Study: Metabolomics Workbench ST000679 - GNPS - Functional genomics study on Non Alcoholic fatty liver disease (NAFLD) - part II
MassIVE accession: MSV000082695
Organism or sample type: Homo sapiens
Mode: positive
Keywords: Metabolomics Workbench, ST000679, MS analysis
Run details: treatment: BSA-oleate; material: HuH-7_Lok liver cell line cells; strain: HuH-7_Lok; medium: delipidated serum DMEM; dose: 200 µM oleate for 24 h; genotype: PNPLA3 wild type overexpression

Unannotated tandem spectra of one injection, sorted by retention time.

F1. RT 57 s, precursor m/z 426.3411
m/z (Th),Height
409.3180,100
283.1742,24
133.0868,12
89.0610,10
59.0618,8
177.1120,8
391.3269,5

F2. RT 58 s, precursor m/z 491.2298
m/z (Th),Height
491.2331,100
59.0631,12
414.1937,2
409.1718,2
432.2181,2
474.2671,2
216.1125,1
280.1331,1
456.2647,1
456.3606,1
413.1850,1
215.1147,1
431.2270,1
283.1145,1
456.3363,1
432.2350,1
349.1734,1
349.1562,1

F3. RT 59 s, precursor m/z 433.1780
m/z (Th),Height
416.2159,100
119.0858,27
120.0897,13
135.0804,13
282.1422,10
433.1816,9
136.0826,6
281.1409,5
133.0641,5
392.1657,5
415.3242,4

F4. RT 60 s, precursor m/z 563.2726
m/z (Th),Height
563.2733,100
59.0639,4
522.2103,3
503.3652,1
462.1778,1
158.1507,1
285.1625,1

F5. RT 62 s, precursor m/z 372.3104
m/z (Th),Height
372.3105,100
269.2660,16
337.1786,12
355.1107,8
85.0317,7
59.0624,5
187.1109,5
268.2669,4
133.0627,3
313.2301,3
316.1383,3
159.1163,2
355.2157,2
109.1030,2
144.0967,2
355.1316,2
337.2829,2
119.0880,2
313.2478,2
88.1157,2
211.2089,2
60.0656,2
355.1840,1
229.2115,1
337.2622,1
176.0206,1
282.2093,1
337.3222,1

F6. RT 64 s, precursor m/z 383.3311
m/z (Th),Height
383.3327,100
301.1403,53
366.2960,5
322.9984,3
133.0646,3
157.0975,3

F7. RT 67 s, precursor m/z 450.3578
m/z (Th),Height
397.3143,100
450.3578,82
415.3193,57
379.2972,10
355.2672,7
433.1911,5
433.1620,5
433.1760,4
133.0658,4

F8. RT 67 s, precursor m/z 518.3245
m/z (Th),Height
518.3200,100
184.0734,31
415.2154,9
459.2462,7
438.3833,6
501.2672,5
119.0892,5
421.3555,4
501.2373,3
501.2942,3
483.3123,3
458.2577,3
240.2307,2
371.1644,2
457.9420,2
445.1776,2
436.1646,2
395.2053,2
133.0840,1
501.2151,1

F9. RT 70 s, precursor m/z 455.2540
m/z (Th),Height
455.2553,100
59.0627,44
402.3365,4
384.3301,3
438.3703,3
420.3375,2
402.3534,2
438.3403,2

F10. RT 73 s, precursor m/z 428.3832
m/z (Th),Height
428.3835,100
59.0623,22
249.1137,4
133.0629,4
88.1123,3
411.1613,3
397.2143,2
249.1295,2
375.3225,2
368.0077,2
368.0329,2
60.0612,2
301.1540,2
133.0723,2
271.1537,2
59.0891,2
102.1240,2
368.2563,2
351.2449,2
184.0759,2
88.1235,1
393.3175,1
277.1469,1
119.0807,1

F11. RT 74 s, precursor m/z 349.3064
m/z (Th),Height
349.3034,100
59.0627,48
314.2628,10
332.2794,10
71.0625,8
314.2411,4
137.0633,4
296.9163,4
149.0256,4
291.1705,3
136.0613,2
205.0867,2
111.0939,2
332.2625,2

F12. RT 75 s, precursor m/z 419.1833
m/z (Th),Height
419.1828,100
184.0712,6
401.3397,4
149.0215,4
383.3291,3
402.2423,3
318.1894,3
402.3162,2
293.1735,2
402.2532,1
59.0635,1
319.1965,1
378.1298,1
175.0955,1
384.2795,1
367.7354,1
326.7093,1
127.1491,1
389.1686,1
361.1999,1
285.0996,1
153.0891,1
318.2037,1
410.8153,1
179.1283,1
177.1128,1
359.1975,1
86.0991,1

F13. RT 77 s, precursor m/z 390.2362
m/z (Th),Height
390.2386,100
184.0723,45
355.2856,18
355.2993,13
125.0018,8
355.2487,6
86.0946,6
373.2960,6
373.2633,6
100.1140,6
81.0724,4
123.1212,4
349.0590,3
149.1275,3
88.1144,3
207.1769,3
314.1437,3
223.0602,3
355.0884,3
355.2160,3
349.1761,3
349.2323,3
281.2471,2
245.2288,2
243.1358,2
129.0549,2
105.0787,2

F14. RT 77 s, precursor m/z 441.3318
m/z (Th),Height
441.3360,100
59.0618,16
424.3247,5
340.2165,4
284.1799,4
423.3535,4
89.0609,3
283.1736,3
432.8261,3
340.1998,3
424.2325,2
424.2964,2
422.9775,2
180.9909,2
265.0364,2
133.0882,1
88.1159,1
84.0889,1
336.2761,1
119.0856,1
212.1943,1
124.0771,1
424.3398,1
380.9752,1
381.1543,1
323.2146,1

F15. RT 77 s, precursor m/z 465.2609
m/z (Th),Height
405.1664,100
301.1463,5
448.2460,5
59.0632,4

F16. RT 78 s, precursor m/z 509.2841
m/z (Th),Height
509.2847,100
184.0738,13
449.1560,12
185.0752,5
464.2320,4
59.0636,3
231.2554,3
492.2787,3
269.0792,3
230.2441,2
491.3326,2
184.0643,2

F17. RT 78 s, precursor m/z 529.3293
m/z (Th),Height
529.3228,100
340.2953,22
59.0639,8
388.2878,7
512.2834,3
266.2608,3
339.2831,3
520.8838,3
512.3345,3
339.2956,2
512.3218,2
512.4112,2
494.3031,2
476.2617,1
469.1742,1
469.2006,1
119.0876,1
511.2808,1
494.2802,1

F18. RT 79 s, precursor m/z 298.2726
m/z (Th),Height
280.2652,100
298.2737,36
256.9650,33
151.0283,27
281.1602,27
150.0271,21
149.0238,17
263.2419,12
281.2466,12
250.2511,12
206.0845,9
136.9285,6
98.9735,6
281.2151,5
179.1465,5
105.0684,5
193.1088,5
155.0481,5

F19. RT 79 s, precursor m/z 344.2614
m/z (Th),Height
327.0801,100
344.2629,59
327.0106,17
327.2451,8
98.9848,8
327.1943,8
255.2164,7
251.0008,6
309.2671,6
303.1534,5
327.2890,4

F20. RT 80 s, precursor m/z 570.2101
m/z (Th),Height
431.1490,100
570.2151,21
553.1893,5
105.0351,5

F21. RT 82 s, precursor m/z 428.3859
m/z (Th),Height
428.3812,100
59.0623,29
88.1126,3
213.0963,3
392.3157,2
249.1048,2
267.1581,2
393.2912,2
336.2187,2
133.0677,2
411.2825,1
411.3444,1
411.3627,1
411.2204,1
387.2484,1

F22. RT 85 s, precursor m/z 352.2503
m/z (Th),Height
335.2929,100
352.2497,91
74.0976,78
299.2685,19
317.2880,15
59.0638,14
88.1143,13
195.1167,12
334.3173,11
95.0794,8
251.1866,8
229.1896,7
137.0938,6
223.1098,5
219.1765,5
121.0272,5
67.0573,5
151.1473,5
147.1193,4

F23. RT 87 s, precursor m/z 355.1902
m/z (Th),Height
273.1806,100
355.1920,78
250.0904,43
221.1196,34
338.2410,23
59.0621,22
159.1156,22
298.0901,21
295.1882,21
119.0857,16
133.0676,15
136.0654,14
151.0849,14
337.3072,10
149.0232,10
205.1160,10
181.1220,7
155.1340,7
242.1311,6
205.0867,6
97.0299,5
320.2540,5
279.1599,5
255.1395,4
103.0737,4

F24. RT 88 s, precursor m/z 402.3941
m/z (Th),Height
402.3952,100
385.2173,12
85.0304,12
283.2642,11
342.1842,10
361.2227,9
385.2796,8
88.1108,8
343.2851,7
343.2607,6
385.3391,5
86.0344,5
343.2250,5
251.1259,5
88.0755,4
257.0118,4
384.2829,4
367.2524,4
72.0846,3
87.0341,3
59.0583,3
342.0754,2
329.1707,2
269.1997,2
89.1184,2
240.2377,2
119.0880,1
385.2574,1

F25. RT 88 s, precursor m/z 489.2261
m/z (Th),Height
489.2298,100
416.2201,22
105.0719,20
369.1634,17
472.2767,15
357.2994,10
59.0643,9
392.3373,9
472.2599,8
120.0918,8
472.3545,6
416.2415,5
415.2126,5
249.1243,5
385.1322,5
119.0491,5
119.0866,5
135.0779,4
472.3298,4
453.3356,4
250.1144,4
431.1806,4
429.1451,4
383.1410,4
357.2800,4
329.1720,3
369.1930,2
142.0805,2

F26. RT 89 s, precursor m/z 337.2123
m/z (Th),Height
59.0623,100
337.2118,62
279.0861,6

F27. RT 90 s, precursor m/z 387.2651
m/z (Th),Height
387.2667,100
267.1639,65
284.2468,26
327.1853,16
370.2429,7
327.2127,6
329.3260,5
226.2480,5
327.0732,5
238.2537,4
173.1241,4
215.1478,4
285.1743,4
352.3326,4
345.1965,3
370.2237,3
352.2946,3
301.1394,3
335.2912,3
370.3427,3

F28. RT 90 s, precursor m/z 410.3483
m/z (Th),Height
410.3456,100
393.3235,73
239.1478,27
268.1690,20
350.1664,12
89.0600,10
375.2758,8
267.1639,6
149.0252,6
133.0858,6
199.2059,5
88.1131,5
132.1366,5
350.2218,4
349.1685,4
393.2546,4
309.1944,3
287.2506,3

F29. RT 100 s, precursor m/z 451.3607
m/z (Th),Height
451.3632,100
407.1866,20
391.1500,14
433.2675,12
434.1578,8
173.0755,5
398.3115,5
391.1748,5
283.1649,4
133.0876,4
59.0633,3
434.2696,3
88.1142,3
60.0804,2
283.1750,1

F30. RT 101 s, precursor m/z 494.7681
m/z (Th),Height
88.1131,100
375.1772,49
283.1751,38
86.0961,29
463.7561,18
184.0764,18
375.1966,16
477.2772,12
459.3397,12
124.9990,10
477.3866,6
477.4668,6
282.2798,5

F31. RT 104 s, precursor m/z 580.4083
m/z (Th),Height
522.3553,100
302.1442,17
301.1424,16
184.0726,14
302.3057,9
504.3461,5

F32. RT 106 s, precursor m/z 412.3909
m/z (Th),Height
412.3904,100
59.0626,33
293.1767,20
352.2191,15
395.2576,6
395.3880,5
377.3180,4
352.3290,3
324.3381,2
100.1120,2
395.3144,2
394.2965,2
69.0754,2
302.1519,2
88.1097,1
354.3393,1

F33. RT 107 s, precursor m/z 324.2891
m/z (Th),Height
324.2916,100
149.0238,80
307.2673,77
279.1602,72
289.2554,38
205.0848,31
271.2364,16
219.1738,11
175.1511,9
231.2211,8
279.0999,8
161.1341,8
201.1639,7
135.1166,6
217.1988,6
187.1490,6
119.0831,6
149.1266,5
81.0714,5
282.1900,4
97.0622,4
137.1297,4
133.0978,4
121.1000,4
223.1097,4
173.1328,3

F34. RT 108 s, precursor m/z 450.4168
m/z (Th),Height
450.4108,100
88.1124,62
433.2635,17
433.2305,11
415.3204,9
377.1558,9
392.3051,7
283.2568,6
433.1390,6
433.3791,6
415.2921,6
59.0630,5
433.3210,5
390.2600,4
177.1193,4
307.1170,4
433.2901,4
283.1702,4
377.0939,3

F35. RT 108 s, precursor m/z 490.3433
m/z (Th),Height
441.2890,100
297.1317,51
261.1555,39
251.1287,35
473.2991,34
191.1053,31
343.1862,25
59.0639,23
237.1133,21
265.1052,20
246.1281,20
448.1273,15
413.2953,14
329.1501,14
269.1474,13
455.3329,12
163.1119,11
455.2924,10
260.1643,9
223.1388,9
219.1111,9
209.1144,9
455.3571,8
408.2503,8
283.1511,8
449.0942,7
353.2623,7
241.1431,7

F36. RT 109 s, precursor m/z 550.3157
m/z (Th),Height
533.2872,100
184.0742,89
119.0841,32
237.1617,19
272.2628,13
297.1335,9
491.2319,8
548.5840,7
413.1866,7
186.0828,6
367.2889,6
309.1390,5
272.2519,5
135.0797,4
435.1615,4

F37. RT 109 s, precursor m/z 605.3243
m/z (Th),Height
605.3297,100
59.0625,9
301.1411,4
588.3721,3
303.1415,3
603.4023,1
588.3568,1
327.2401,1
341.2653,1
545.3861,1

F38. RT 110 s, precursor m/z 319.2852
m/z (Th),Height
151.0991,100
301.2809,89
302.1817,39
89.0591,32
109.1051,27
59.0580,26
91.0475,22
151.0878,21
236.1058,17
214.9454,17
95.0810,17
67.0569,9
167.0431,7
157.1236,7
81.0662,5

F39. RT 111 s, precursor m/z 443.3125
m/z (Th),Height
59.0618,100
331.1251,32
387.1937,23
383.1707,23
268.1604,22
282.1784,21
341.1931,14
339.0015,14
285.1122,13
282.1947,13
175.0203,13
407.3365,12
323.2262,11
140.9575,9
301.1570,9
425.3362,8
380.3457,8
281.1769,7
177.0906,5

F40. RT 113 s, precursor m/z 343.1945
m/z (Th),Height
343.1944,100
302.1462,43
325.1575,10
207.0797,10
301.1392,6
223.1155,5
266.2536,4
163.0739,4
145.0662,3
129.0677,2
81.0686,2
59.0626,2
263.1517,2

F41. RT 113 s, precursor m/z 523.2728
m/z (Th),Height
523.2692,100
184.0729,20
59.0628,13
185.0732,8
505.3413,7
104.1058,4
505.3668,3
521.6879,2
340.2943,1
166.0610,1
105.1078,1
86.1011,1
124.9982,1

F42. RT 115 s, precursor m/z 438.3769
m/z (Th),Height
438.3778,100
421.3552,87
385.3410,31
403.3289,28
239.1484,18
378.1301,14
266.2799,12
262.0453,10
250.1789,10
287.2603,10
71.0871,7
420.2867,7
284.2881,7
266.2999,6
261.0470,6
250.2057,5
239.1631,5
378.2216,4
257.9696,4
89.0575,4
57.0771,4
217.0532,4
385.3639,4
133.0826,4

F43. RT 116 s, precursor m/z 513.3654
m/z (Th),Height
513.3648,100
457.1518,18
495.3538,6
184.0728,5
185.0748,5
186.0764,4
511.7408,2
327.2022,2
104.1098,2
496.3883,1
359.1935,1
453.1606,1
493.3678,1
330.3022,1
453.3220,1
328.2010,1
393.1816,1
187.0800,1
105.1105,1

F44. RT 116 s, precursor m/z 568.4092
m/z (Th),Height
510.3565,100
568.4106,15
184.0729,12
492.3434,7

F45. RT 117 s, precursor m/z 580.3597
m/z (Th),Height
580.3619,100
302.1435,39
301.1414,38
339.2901,36
522.3572,18
184.0697,9
302.3084,9
439.3394,7
480.3071,5
520.2587,4
313.2741,4
421.3262,3
439.3146,2
426.3939,2
284.2901,2
504.3380,2
457.2018,2

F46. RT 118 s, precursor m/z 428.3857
m/z (Th),Height
428.3826,100
59.0625,23
294.1840,15
293.1749,4
309.2893,3
368.2159,3
271.1550,2
309.2779,2
309.2696,2
368.2285,2
367.2135,1
411.3202,1
335.0773,1

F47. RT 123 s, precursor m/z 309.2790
m/z (Th),Height
309.2818,100
291.2729,39
273.2588,23
155.1418,16
166.0625,11
85.0684,11
151.1435,10
226.1555,8
161.1303,6
221.1940,6
208.0735,6
203.1757,5
149.1315,5
292.2375,5
71.0877,5
223.2077,5
109.0996,5
239.1869,5
225.1347,5
206.1317,4
123.1198,4
189.1583,4
167.0789,4
292.2620,4
135.1161,4
237.1753,4
85.0375,4
57.0729,3

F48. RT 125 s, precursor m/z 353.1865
m/z (Th),Height
336.2999,100
353.1892,95
318.2876,9
83.0499,9
95.0879,7
300.2792,5
319.2985,5
81.0719,5
123.1170,4

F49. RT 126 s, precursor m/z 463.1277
m/z (Th),Height
297.0853,100
403.2068,100
430.0901,97
223.0642,87
371.0909,80
207.0290,76
355.0740,73
293.1933,66
281.0565,50
281.0418,45
342.0197,41
59.0612,38
445.1088,35
446.1352,23
427.1780,23
403.2578,22
386.3453,22
341.0110,20
329.2166,20
73.0501,19
463.1248,18
445.3560,12
422.3101,11
371.1153,11

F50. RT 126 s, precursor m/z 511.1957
m/z (Th),Height
511.1958,100
184.0722,63
455.1388,43
493.3514,24
185.0772,16
104.1080,12
475.1721,4
328.2902,4
124.9976,4
493.3255,3
449.2380,3

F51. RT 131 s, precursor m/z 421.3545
m/z (Th),Height
421.3533,100
239.1467,85
326.0342,47
312.2470,40
257.0042,36
131.0828,35
361.1556,29
209.1165,27
88.1111,25
361.2236,24
133.0883,23
404.2906,23
134.1122,22
231.0079,20
256.9573,20
279.2089,17
185.1287,17
157.0955,16
214.1640,15
148.1196,15
195.1173,14
293.2316,14
129.0666,14
186.1402,14
89.1176,14
201.1621,13
159.1160,13
79.0616,13
